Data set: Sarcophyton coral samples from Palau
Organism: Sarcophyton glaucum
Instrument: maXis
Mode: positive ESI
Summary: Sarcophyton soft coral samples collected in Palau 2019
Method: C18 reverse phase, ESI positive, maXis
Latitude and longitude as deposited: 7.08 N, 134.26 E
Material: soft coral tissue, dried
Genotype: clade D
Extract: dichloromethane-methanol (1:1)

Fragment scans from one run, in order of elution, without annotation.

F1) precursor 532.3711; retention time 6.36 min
strong (>30%): 473.2957
medium (5-30%): 104.0745 146.9552 474.2988 532.3715
weak (<5%): 86.0612 475.3011

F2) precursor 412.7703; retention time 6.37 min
strong (>30%): 104.0754 184.0502 275.1603 284.1650 296.0430 315.1518
medium (5-30%): 85.0661 86.0614 107.0554 112.9614 124.9690 130.9742 139.0027 162.9224 167.0198 180.9351 192.9368 210.9489 222.0018 228.9584 236.9697 240.0126 244.0058 254.9772 256.1490 258.0228 272.9878 293.1698 295.1726 301.6753 314.0553 316.1531 333.1633 353.2014 372.2418 411.2472

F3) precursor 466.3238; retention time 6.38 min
strong (>30%): 294.3019
medium (5-30%): 154.9847 295.3046 312.3132 315.1522 392.2816 448.3138 464.2324 466.3272
weak (<5%): 313.3177 463.2350

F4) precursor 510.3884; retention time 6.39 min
strong (>30%): 104.0745 184.0506 510.3882
medium (5-30%): 86.0613 105.0779 124.9703 185.0540
weak (<5%): 166.0387

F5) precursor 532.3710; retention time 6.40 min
strong (>30%): 473.2959
medium (5-30%): 104.0750 146.9556 474.2992 475.2998 532.3782
weak (<5%): 86.0616

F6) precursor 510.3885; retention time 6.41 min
strong (>30%): 104.0746 184.0509 510.3880
medium (5-30%): 86.0615 105.0779 124.9704
weak (<5%): 166.0382 185.0539

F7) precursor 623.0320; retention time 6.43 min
strong (>30%): 477.9854 540.0045 623.0319
medium (5-30%): 331.9427 351.9496 393.9629 413.9699 415.9648 455.9812 475.9901 541.0065 558.0166
weak (<5%): 289.9285 457.9795 478.9857

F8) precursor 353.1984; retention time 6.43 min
strong (>30%): 353.1982
weak (<5%): 91.0199 98.9420 105.0379 135.0578 145.0732 147.0523 159.0932 163.0065 177.0674 180.1212 183.0937 185.1103 189.0014 189.0764 194.0745 203.0835 230.1177 243.0355 255.0368 310.3335 315.1470

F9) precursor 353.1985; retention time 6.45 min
strong (>30%): 353.1986
weak (<5%): 93.0378 107.0518 109.0688 133.0727 143.0595 149.0709 153.0143 161.1080 162.0712 169.0525 169.0762 178.0588 180.0737 185.0688 187.0607 187.0841 194.0740 195.0737 199.1248 203.0816 247.9077 272.9183 281.0873 308.3225 312.9084 343.1442

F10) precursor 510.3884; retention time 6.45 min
strong (>30%): 104.0744 184.0506 510.3885
medium (5-30%): 86.0610 105.0779 124.9698 185.0538 508.3695
weak (<5%): 166.0379 369.1624

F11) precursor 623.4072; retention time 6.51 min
strong (>30%): 477.9839 540.0033 558.0155
medium (5-30%): 289.9275 323.1865 325.2017 331.9420 351.9486 393.9634 413.9706 415.9652 455.9801 457.9781 475.9886 541.0053
weak (<5%): 291.9235 373.9558

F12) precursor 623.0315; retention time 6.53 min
strong (>30%): 540.0028 623.0311
medium (5-30%): 331.9412 351.9477 393.9626 413.9694 415.9655 455.9836 475.9886 477.9854 541.0048 558.0135
weak (<5%): 289.9301 325.2007 353.9439 457.9787

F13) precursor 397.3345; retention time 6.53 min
strong (>30%): 115.0559
medium (5-30%): 70.0272 116.0597 141.0381 361.3095
weak (<5%): 309.1595 379.3192

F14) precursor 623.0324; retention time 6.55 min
strong (>30%): 477.9853 540.0039 623.0315
medium (5-30%): 331.9403 351.9506 393.9615 413.9694 415.9643 455.9811 457.9789 475.9891 541.0051 558.0145
weak (<5%): 125.9621 269.9211 289.9273 290.9125 333.9385

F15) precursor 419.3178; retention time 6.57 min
strong (>30%): 419.3169
medium (5-30%): 89.0230 98.9504 101.0379 131.0552 133.0770 137.0374 137.1017 145.0746 154.9177 154.9842 159.0586 207.1024 209.0291 209.1153 211.0740 218.1338 240.1658 291.1486 309.1631 310.1694 327.1764 336.3183 343.1788 356.2800 357.1553 371.1729 377.1856 417.1900 417.2669

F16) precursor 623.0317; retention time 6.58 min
strong (>30%): 477.9843 540.0042 623.0319
medium (5-30%): 184.0513 323.1856 325.2005 331.9425 351.9484 393.9622 413.9691 415.9664 455.9820 475.9886 541.0075 558.0147
weak (<5%): 269.9228 289.9322 457.9763

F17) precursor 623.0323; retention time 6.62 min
strong (>30%): 477.9847 540.0033 623.0322
medium (5-30%): 331.9424 393.9626 413.9693 415.9651 455.9815 457.9785 475.9887 541.0048 558.0164
weak (<5%): 289.9297 351.9501 402.2948 402.7917 559.0178

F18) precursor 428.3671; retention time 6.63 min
strong (>30%): 84.9929 428.3670
medium (5-30%): 144.0747 267.2537 369.2906
weak (<5%): 85.9965 370.2944

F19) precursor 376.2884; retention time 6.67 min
strong (>30%): 294.3023 330.2809
medium (5-30%): 295.3048 331.2839 332.2787
weak (<5%): 84.0448

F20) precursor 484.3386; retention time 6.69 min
strong (>30%): 360.3138 484.3387
medium (5-30%): 146.9818 361.3165 409.2906 410.2965 440.2813
weak (<5%): 136.0452 150.0619 162.9491 178.0970 206.1314 220.1481 276.2135 338.3307 339.3347 411.2973 412.2986 419.3180 419.8180 441.2838 458.2916 481.3292 481.8307 482.3302

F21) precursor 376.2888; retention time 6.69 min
strong (>30%): 294.3018 330.2804
medium (5-30%): 84.0450 295.3047 331.2839 332.2785
weak (<5%): 333.2819

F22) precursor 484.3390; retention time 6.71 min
strong (>30%): 360.3140 484.3383
medium (5-30%): 146.9818 361.3180 409.2916 410.2965
weak (<5%): 122.0274 136.0454 145.9740 150.0622 178.0971 206.1304 220.1493 338.3307 362.3232 411.2989 440.2813 441.2848 481.3330

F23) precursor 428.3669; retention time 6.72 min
strong (>30%): 84.9929 428.3672
medium (5-30%): 144.0746 369.2907
weak (<5%): 85.9961 145.0784 267.2547 370.2943

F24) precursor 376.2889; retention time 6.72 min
strong (>30%): 294.3016 330.2806
medium (5-30%): 295.3058 331.2837 332.2784
weak (<5%): 84.0453

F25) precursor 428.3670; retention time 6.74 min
strong (>30%): 84.9930 428.3666
medium (5-30%): 144.0749 267.2519 369.2914
weak (<5%): 85.9963 95.0503 109.0707 341.1656 367.1785 370.2944

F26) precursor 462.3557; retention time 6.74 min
strong (>30%): 338.3308
medium (5-30%): 168.0442 339.3337
weak (<5%): 340.3380

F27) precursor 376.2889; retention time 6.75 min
strong (>30%): 294.3018 330.2819
medium (5-30%): 84.0451 295.3045 331.2845 332.2762
weak (<5%): 91.9926 333.2849 341.1669

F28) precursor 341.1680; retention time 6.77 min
strong (>30%): 341.1679
medium (5-30%): 74.0226 175.0889 223.0456
weak (<5%): 97.9330 104.9686 105.0377 107.0538 110.9446 119.0559 122.9815 128.9577 131.0548 133.0744 135.0873 147.0900 149.0683 157.0743 159.0916 161.0715 164.9967 166.0046 171.0107 175.1254 183.0117 184.0179 187.0879 193.0303 201.0225 205.0300 211.0436 224.0538 241.0546 263.0834 283.1932 339.1822

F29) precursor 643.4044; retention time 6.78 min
strong (>30%): 341.1678
medium (5-30%): 264.2527 280.2495 325.2011 342.1714 344.3419 359.1793 500.4765 502.4941 503.4978 518.4882 520.5049 521.5098 640.5525
weak (<5%): 262.2382

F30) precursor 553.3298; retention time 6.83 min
strong (>30%): 119.0547 121.0353 121.0719 133.0724 143.0573 145.0741 156.0664 157.0760 169.0771 171.0934 173.1087 181.0783 183.0932 195.0953 196.1026 197.1106 208.1036 209.1116 211.1283 223.1294 225.1441 235.1293 237.1465 553.3300
medium (5-30%): 147.0533 149.0345 193.0796 199.0888 199.1276 207.0972 212.1304 221.1122 247.1297 249.1454 277.1791 319.1940

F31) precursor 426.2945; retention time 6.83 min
strong (>30%): 84.9931 426.2946
medium (5-30%): 95.0498 107.0539 109.0704 137.1026 138.0251 143.0642 144.0713 157.0762 161.1091 166.0602 170.0822 175.1236 183.0939 194.0881 197.1049 208.1063 209.9675 211.1266 214.8964 241.1780 267.2503 278.1943 303.1693 311.2831 359.2017 360.1727 362.2888 363.2734 364.2300 367.1808 368.1908 369.2867 370.2895 391.2784

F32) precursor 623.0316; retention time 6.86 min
strong (>30%): 540.0034 623.0320
medium (5-30%): 331.9431 393.9615 413.9690 415.9658 455.9828 475.9882 477.9844 541.0078 558.0142
weak (<5%): 269.9203 289.9297 351.9493 353.9433 395.9558 457.9799

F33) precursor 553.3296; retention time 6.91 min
strong (>30%): 131.0569 143.0579 145.0738 157.0748 169.0764 171.0929 183.0953 195.0942 196.1011 197.1102 209.1107 211.1279 237.1444 553.3295
medium (5-30%): 119.0549 121.0343 121.0718 133.0738 135.0896 149.0340 173.0722 181.0821 182.0831 193.0788 194.0839 199.1279 207.0973 208.1015 223.1276 233.1147 235.1292 245.1140 247.1319 263.1261 277.1787 533.2803

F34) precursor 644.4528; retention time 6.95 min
strong (>30%): 104.0746 644.4526
medium (5-30%): 132.0735 502.4942 520.5057
weak (<5%): 105.0775 133.0748 264.2525 280.2498 325.2022 500.4766 503.4967 518.4894 521.5094

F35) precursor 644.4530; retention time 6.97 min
strong (>30%): 104.0745 644.4526
medium (5-30%): 132.0733
weak (<5%): 105.0778 264.2535 280.2506 502.4936 520.5069 521.5078

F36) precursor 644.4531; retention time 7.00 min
strong (>30%): 104.0746 644.4525
medium (5-30%): 132.0734 264.2532 502.4956 520.5054
weak (<5%): 105.0760 262.2385 265.2563 280.2502 325.2025 500.4789 503.4982 518.4935 521.5107 641.4168

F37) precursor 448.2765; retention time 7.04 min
strong (>30%): 202.0623 287.1837 448.2759
medium (5-30%): 134.0694 156.0525 203.0662 288.1905
weak (<5%): 91.0218 135.0544 145.0722 157.0537 184.0526 289.1377 292.9836 311.1727 329.1841 344.1864 360.3175 397.2425 430.2444 441.1795 445.2418

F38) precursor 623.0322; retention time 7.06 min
strong (>30%): 540.0048 623.0317
medium (5-30%): 287.9333 331.9409 393.9619 413.9685 415.9652 455.9826 457.9762 475.9893 477.9850 541.0059 558.0141
weak (<5%): 269.9218 289.9291 290.9137 351.9490 353.9458 478.9817

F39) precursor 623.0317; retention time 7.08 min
strong (>30%): 477.9852 540.0031 623.0324
medium (5-30%): 289.9300 331.9415 351.9503 393.9621 413.9713 415.9646 455.9809 457.9776 475.9883 541.0060 558.0147
weak (<5%): 269.9204 290.9139 291.9246 395.9584 478.9812

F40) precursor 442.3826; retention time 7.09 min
strong (>30%): 84.9928 442.3833
medium (5-30%): 85.9974 144.0728 383.3053
weak (<5%): 83.0504 109.0709 121.0698 264.2526 281.2670 359.1777 384.3108 440.3035
